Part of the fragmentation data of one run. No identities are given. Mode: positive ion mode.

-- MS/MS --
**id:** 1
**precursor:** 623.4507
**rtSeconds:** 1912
133.084/999
313.309/686
357.333/509
353.215/326
265.165/323
117.090/316
614.933/304
309.191/292
502.810/272
623.446/267

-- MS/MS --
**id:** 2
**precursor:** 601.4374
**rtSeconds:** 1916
133.084/999
313.310/540
357.334/489
353.214/314
265.165/299
117.089/296
397.246/239
309.192/236
283.173/200
472.286/190

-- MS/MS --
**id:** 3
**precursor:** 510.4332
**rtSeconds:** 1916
510.437/999
301.275/169
471.099/95
508.569/89
493.402/79
403.340/77
345.296/69
363.302/64
404.339/54
257.247/45

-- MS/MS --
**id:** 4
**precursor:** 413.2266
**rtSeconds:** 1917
331.150/999
156.139/505
411.344/330
333.148/304
332.156/248
342.318/158
394.299/158
298.248/149
302.095/147
397.904/140

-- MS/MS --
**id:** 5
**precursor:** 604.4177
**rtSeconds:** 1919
133.085/999
313.309/449
357.332/306
117.089/301
309.191/235
314.310/202
353.216/201
397.240/171
265.166/144
358.336/129

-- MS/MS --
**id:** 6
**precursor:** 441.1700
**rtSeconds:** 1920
439.286/999
409.232/649
411.242/514
385.229/471
438.403/464
399.271/378
300.260/357
424.261/350
351.242/343
377.196/328

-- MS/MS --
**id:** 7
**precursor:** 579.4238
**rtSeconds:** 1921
133.085/999
313.307/694
357.332/521
309.193/408
117.092/269
353.216/267
265.166/222
111.116/195
397.240/170
378.181/163

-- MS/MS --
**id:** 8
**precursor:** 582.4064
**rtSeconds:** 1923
133.084/999
313.310/485
357.335/425
309.193/279
377.208/275
353.217/251
265.163/230
117.091/220
378.186/191
397.246/179

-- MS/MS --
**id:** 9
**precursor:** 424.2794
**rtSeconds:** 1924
424.281/999
342.203/145
295.127/85
343.202/23
261.144/19
128.143/16
121.090/16
93.054/15
98.093/14
297.133/14

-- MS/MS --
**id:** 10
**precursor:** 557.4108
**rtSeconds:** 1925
313.307/999
133.085/846
357.337/533
309.188/447
397.243/330
353.217/303
345.230/299
385.260/239
265.161/233
459.281/233

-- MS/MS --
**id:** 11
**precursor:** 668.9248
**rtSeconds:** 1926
283.256/999
284.138/880
666.617/819
653.534/783
527.396/736
133.086/707
660.415/667
311.284/628
309.270/617
325.187/480

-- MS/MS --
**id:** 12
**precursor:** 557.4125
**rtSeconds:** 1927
133.083/999
313.309/599
357.336/441
309.189/391
353.220/348
547.332/302
117.089/235
503.306/230
397.241/214
428.256/207

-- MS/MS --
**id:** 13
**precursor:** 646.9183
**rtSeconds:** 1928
429.290/999
133.080/609
262.127/434
371.256/334
339.322/289
644.481/270
366.290/261
430.282/255
383.349/248
365.284/238

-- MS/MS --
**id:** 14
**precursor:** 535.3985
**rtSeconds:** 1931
363.242/999
133.088/525
520.326/451
347.245/425
298.349/328
313.309/241
503.325/238
331.208/222
353.212/219
284.323/213

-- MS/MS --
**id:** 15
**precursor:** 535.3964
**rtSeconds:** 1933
363.240/999
133.085/778
347.245/564
520.334/494
357.334/326
313.306/320
309.193/312
364.245/282
503.311/246
397.249/224

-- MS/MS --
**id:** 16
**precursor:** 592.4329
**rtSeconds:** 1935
133.086/999
339.326/419
109.100/345
309.190/329
97.097/327
353.220/324
111.114/278
397.243/270
383.351/263
95.082/253

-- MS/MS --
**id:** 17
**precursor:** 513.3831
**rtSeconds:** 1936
497.317/999
133.085/816
503.307/754
327.199/723
309.189/700
513.389/639
471.102/619
511.500/607
371.231/571
357.329/524

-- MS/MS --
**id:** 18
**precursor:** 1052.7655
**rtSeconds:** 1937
1052.764/999
133.088/47
117.090/24
856.528/21
357.771/19
539.351/19
134.095/19
123.120/18
592.507/18
653.290/18

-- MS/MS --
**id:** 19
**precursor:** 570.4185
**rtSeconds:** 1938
133.085/999
353.216/454
309.187/426
339.322/392
111.114/339
97.096/330
383.352/309
265.161/280
95.079/278
109.101/271

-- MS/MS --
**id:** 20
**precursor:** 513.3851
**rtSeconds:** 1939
133.085/999
503.300/384
313.310/351
309.191/331
327.194/268
371.223/249
117.088/221
397.242/214
345.222/211
357.336/195

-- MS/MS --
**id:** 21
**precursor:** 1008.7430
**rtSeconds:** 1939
1008.737/999
991.713/42
133.086/40
117.090/36
992.721/32
111.113/15
993.719/11
97.093/10
991.941/9
314.316/9

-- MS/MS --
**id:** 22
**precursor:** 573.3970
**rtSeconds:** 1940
133.086/999
111.116/498
265.160/316
309.191/310
569.309/283
95.081/277
339.329/268
109.101/257
393.205/234
97.097/226

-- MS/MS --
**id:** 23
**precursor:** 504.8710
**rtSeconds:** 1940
502.430/999
456.268/786
457.263/649
333.195/516
432.281/502
385.266/445
375.208/421
489.324/393
424.004/379
387.212/369

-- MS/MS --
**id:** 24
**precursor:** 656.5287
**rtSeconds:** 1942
656.527/999
459.272/48
301.275/46
383.346/44
339.319/43
451.359/37
265.167/32
133.089/31
111.120/24
339.711/23

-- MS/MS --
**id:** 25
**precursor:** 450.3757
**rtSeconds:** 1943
278.189/999
448.380/989
107.077/210
391.355/188
108.044/183
285.283/174
246.187/159
262.152/150
95.077/145
448.839/140

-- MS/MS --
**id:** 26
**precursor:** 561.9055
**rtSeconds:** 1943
309.278/999
560.304/946
559.378/704
387.272/589
130.153/372
375.286/352
376.255/336
346.229/327
374.170/303
321.215/295

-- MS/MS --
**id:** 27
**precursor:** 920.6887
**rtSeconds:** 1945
905.640/999
133.089/476
117.091/363
270.176/303
906.661/303
530.025/234
94.061/216
917.837/203
358.783/199
504.315/190

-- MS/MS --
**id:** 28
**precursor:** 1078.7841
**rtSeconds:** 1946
1078.779/999
133.084/52
123.118/21
117.087/18
125.128/13
1062.783/13
885.925/11
383.353/11
925.627/11
962.996/10

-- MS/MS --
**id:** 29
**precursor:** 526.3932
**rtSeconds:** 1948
133.086/999
523.603/605
327.197/524
111.116/510
283.174/420
265.162/386
524.534/344
383.343/319
309.188/313
459.274/303

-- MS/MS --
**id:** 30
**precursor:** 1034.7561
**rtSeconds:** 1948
1034.754/999
133.082/34
1017.733/28
117.087/24
1018.720/12
97.099/11
111.117/10
95.077/10
109.105/9
123.116/8

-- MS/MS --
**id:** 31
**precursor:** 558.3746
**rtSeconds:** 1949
558.382/999
387.276/385
528.337/145
487.298/77
529.336/69
371.242/63
388.288/57
544.363/56
132.082/47
542.349/41

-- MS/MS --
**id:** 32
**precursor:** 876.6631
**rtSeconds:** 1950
471.099/999
861.640/879
860.646/733
133.087/510
473.108/158
313.309/138
117.088/135
441.181/131
532.343/122
276.277/117

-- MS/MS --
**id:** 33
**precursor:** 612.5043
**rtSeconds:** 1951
612.502/999
301.269/190
302.275/53
447.360/36
133.085/33
117.090/30
309.189/30
415.254/24
111.114/23
279.177/22

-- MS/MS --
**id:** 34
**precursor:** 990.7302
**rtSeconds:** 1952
990.730/999
974.696/76
133.082/72
975.704/42
95.084/33
973.700/23
353.226/19
111.136/18
976.670/16
97.110/15

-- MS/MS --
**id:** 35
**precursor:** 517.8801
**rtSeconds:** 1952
462.163/999
502.236/625
309.278/490
288.101/274
515.416/246
95.080/238
391.292/235
464.170/221
463.190/210
375.101/202

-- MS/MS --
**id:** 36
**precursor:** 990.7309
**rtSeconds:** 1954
990.726/999
133.087/96
974.702/87
973.692/55
975.722/36
97.096/31
383.349/30
95.078/26
117.085/24
109.103/18

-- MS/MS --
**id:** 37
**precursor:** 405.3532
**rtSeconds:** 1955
389.253/999
105.064/679
403.309/639
376.262/544
388.262/544
171.112/530
274.119/510
365.294/510
332.201/469
372.226/455

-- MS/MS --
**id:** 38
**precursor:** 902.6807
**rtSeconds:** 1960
385.353/999
118.094/912
886.664/824
886.778/762
887.646/762
506.273/712
307.180/624
673.923/612
312.196/537
109.086/524

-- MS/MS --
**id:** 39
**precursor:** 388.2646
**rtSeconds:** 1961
388.265/999
358.237/294
374.239/133
356.204/80
344.198/77
372.230/65
359.222/62
119.083/62
342.186/57
360.227/51

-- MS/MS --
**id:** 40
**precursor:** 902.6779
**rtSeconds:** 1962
887.651/999
133.081/497
886.654/250
109.105/216
592.345/214
375.739/178
888.632/158
131.081/142
393.256/142
442.283/136

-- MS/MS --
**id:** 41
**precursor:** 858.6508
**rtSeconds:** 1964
842.622/999
843.628/489
339.321/174
109.099/158
117.088/149
799.592/131
133.094/128
832.545/127
844.661/109
123.114/108

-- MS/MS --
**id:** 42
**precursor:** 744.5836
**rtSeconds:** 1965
744.581/999
727.553/300
728.560/119
313.306/38
357.338/36
133.084/29
503.303/25
729.562/25
353.215/14
562.517/12

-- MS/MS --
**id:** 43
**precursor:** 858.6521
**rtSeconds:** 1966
842.626/999
858.643/862
843.616/478
841.630/212
844.631/192
340.326/160
133.083/157
353.220/109
97.101/102
123.114/67

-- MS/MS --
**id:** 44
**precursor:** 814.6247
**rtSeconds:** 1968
814.622/999
798.598/325
797.600/219
799.602/67
133.082/47
309.183/43
117.089/39
383.360/36
800.591/33
109.100/31

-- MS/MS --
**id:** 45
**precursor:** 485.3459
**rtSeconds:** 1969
312.232/999
296.195/182
469.323/159
313.230/154
282.190/120
483.349/63
470.318/52
255.197/48
158.092/44
482.472/42

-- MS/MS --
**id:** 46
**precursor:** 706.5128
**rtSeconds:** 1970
706.515/999
704.484/127
703.555/69
411.363/33
656.414/33
686.528/28
657.407/21
704.271/20
676.405/20
687.546/20

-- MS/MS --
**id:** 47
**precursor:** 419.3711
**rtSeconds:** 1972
365.293/999
295.228/990
417.329/943
277.209/574
296.231/546
334.243/453
323.215/444
369.196/444
402.240/425
391.204/416

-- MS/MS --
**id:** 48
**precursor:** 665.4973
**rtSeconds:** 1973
662.485/999
663.491/642
407.303/166
349.260/136
117.088/135
291.232/104
465.327/93
408.307/88
273.187/76
551.476/67

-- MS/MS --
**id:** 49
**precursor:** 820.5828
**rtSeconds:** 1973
820.584/999
787.572/130
621.408/128
345.293/117
111.137/106
273.141/104
404.210/104
431.275/104
351.226/102
385.211/97

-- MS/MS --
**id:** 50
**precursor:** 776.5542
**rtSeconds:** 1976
776.552/999
367.270/51
302.262/27
349.281/27
677.333/25
355.329/24
351.742/23
330.206/22
602.246/22
378.046/21

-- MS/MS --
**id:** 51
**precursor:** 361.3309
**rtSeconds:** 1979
316.204/999
305.177/250
300.207/171
288.112/152
359.290/152
359.202/145
344.232/139
135.088/136
347.244/136
106.074/133

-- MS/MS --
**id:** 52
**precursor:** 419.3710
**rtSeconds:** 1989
417.294/999
295.227/834
365.306/747
95.044/658
401.300/615
289.053/571
277.198/527
109.082/505
219.067/494
331.136/483

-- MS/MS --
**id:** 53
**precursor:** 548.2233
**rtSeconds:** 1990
381.237/999
382.240/268
533.442/216
298.347/176
329.114/116
343.130/113
383.239/96
344.133/77
311.157/72
283.176/71

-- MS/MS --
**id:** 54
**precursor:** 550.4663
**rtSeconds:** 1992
381.238/999
533.440/519
382.240/298
298.345/296
283.175/192
534.440/187
383.237/162
343.128/130
329.110/107
339.325/91

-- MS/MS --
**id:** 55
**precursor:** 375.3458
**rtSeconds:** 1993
264.159/999
275.147/919
321.192/693
345.238/679
107.074/639
373.253/639
326.184/599
358.275/573
263.188/533
343.083/533

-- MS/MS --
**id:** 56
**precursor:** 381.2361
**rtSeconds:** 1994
379.302/999
347.282/537
281.170/492
133.080/485
175.121/380
323.228/365
107.078/351
131.136/313
310.125/306
282.336/298

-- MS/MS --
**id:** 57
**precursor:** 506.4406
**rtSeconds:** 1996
504.441/999
489.434/938
133.084/463
372.263/347
490.432/329
95.064/292
107.087/292
147.051/274
299.245/274
381.344/268

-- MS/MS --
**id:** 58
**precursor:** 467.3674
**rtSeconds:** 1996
467.365/999
270.316/69
289.111/63
362.212/59
422.321/59
262.160/53
465.345/51
268.246/48
424.244/47
314.169/45

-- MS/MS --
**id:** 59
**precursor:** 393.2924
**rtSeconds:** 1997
367.072/999
322.061/757
108.042/596
126.046/596
286.041/548
374.256/548
295.083/532
324.077/532
146.024/500
288.278/387

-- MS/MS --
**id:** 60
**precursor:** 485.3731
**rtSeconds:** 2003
425.170/999
461.476/959
448.479/939
391.276/819
260.753/799
343.366/799
431.390/799
483.036/799
370.335/759
433.203/759

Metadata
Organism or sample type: Bacteria (unidentified marine isolate)
Instrument: micrOTOF-Q II
This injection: method: C18 reverse phase, ESI positive, micrOTOF-Q II; material: bacterial culture extract; medium: A1 liquid medium; extract: ethyl acetate; insecticidal activity class: C
Dataset: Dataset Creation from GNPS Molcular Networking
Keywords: Marine, Bacteria
